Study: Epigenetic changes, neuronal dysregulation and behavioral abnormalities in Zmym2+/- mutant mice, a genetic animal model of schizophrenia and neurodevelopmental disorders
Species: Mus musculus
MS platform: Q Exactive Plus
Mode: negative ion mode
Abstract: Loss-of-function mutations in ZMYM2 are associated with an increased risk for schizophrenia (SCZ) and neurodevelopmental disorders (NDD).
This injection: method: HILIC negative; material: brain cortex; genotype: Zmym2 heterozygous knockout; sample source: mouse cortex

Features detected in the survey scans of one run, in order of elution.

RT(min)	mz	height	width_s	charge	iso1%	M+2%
8.78	125.024	2.8e5	2	1	10	-
8.78	130.999	2.2e5	6	-	-	-
8.78	130.087	2.0e5	21	-	-	-
8.79	228.976	1.5e5	6	-	-	-
8.79	103.040	1.1e5	4	-	-	-
8.79	96.960	1.1e5	1	-	-	-
8.79	89.024	1.2e6	2	-	-	-
8.79	111.006	2.3e5	3	-	-	-
8.79	111.013	2.0e5	5	-	-	-
8.80	205.036	5.2e5	6	-	-	-
8.80	125.024	3.3e5	1	-	-	-
8.80	73.030	3.0e5	2	-	-	-
8.80	123.992	1.2e5	8	-	-	-
8.80	191.011	4.0e5	6	-	-	-
8.80	111.005	2.5e5	4	-	-	-
8.81	76.970	1.3e6	1	-	-	-
8.81	89.024	1.0e6	1	-	-	-
8.81	96.970	5.9e5	15	-	-	-
8.82	125.024	2.8e5	2	-	-	-
8.82	168.963	1.4e5	79	-	-	-
8.82	121.030	1.9e5	11	-	-	-
8.82	123.992	1.1e5	19	-	-	-
8.83	76.970	1.3e6	1	-	-	-
8.83	73.029	3.5e5	2	-	-	-
8.84	89.024	1.2e6	6	-	-	-
8.84	96.976	2.3e5	2	-	-	-
8.85	76.970	1.3e6	3	-	-	-
8.85	122.976	4.2e5	1	-	-	-
8.86	73.030	3.3e5	64	-	-	-
8.86	117.019	3.1e5	21	-	-	-
8.86	226.987	3.1e5	6	1	6	6
8.86	96.960	1.3e5	4	-	-	-
8.88	94.981	1.3e6	2	-	-	-
8.89	172.950	1.2e5	4	-	-	-
8.89	122.976	5.0e5	2	-	-	-
8.90	136.937	2.2e5	13	-	-	-
8.90	76.970	1.3e6	2	-	-	-
8.90	121.030	1.8e5	5	-	-	-
8.91	96.960	1.2e5	3	-	-	-
8.91	99.009	1.1e5	2	-	-	-
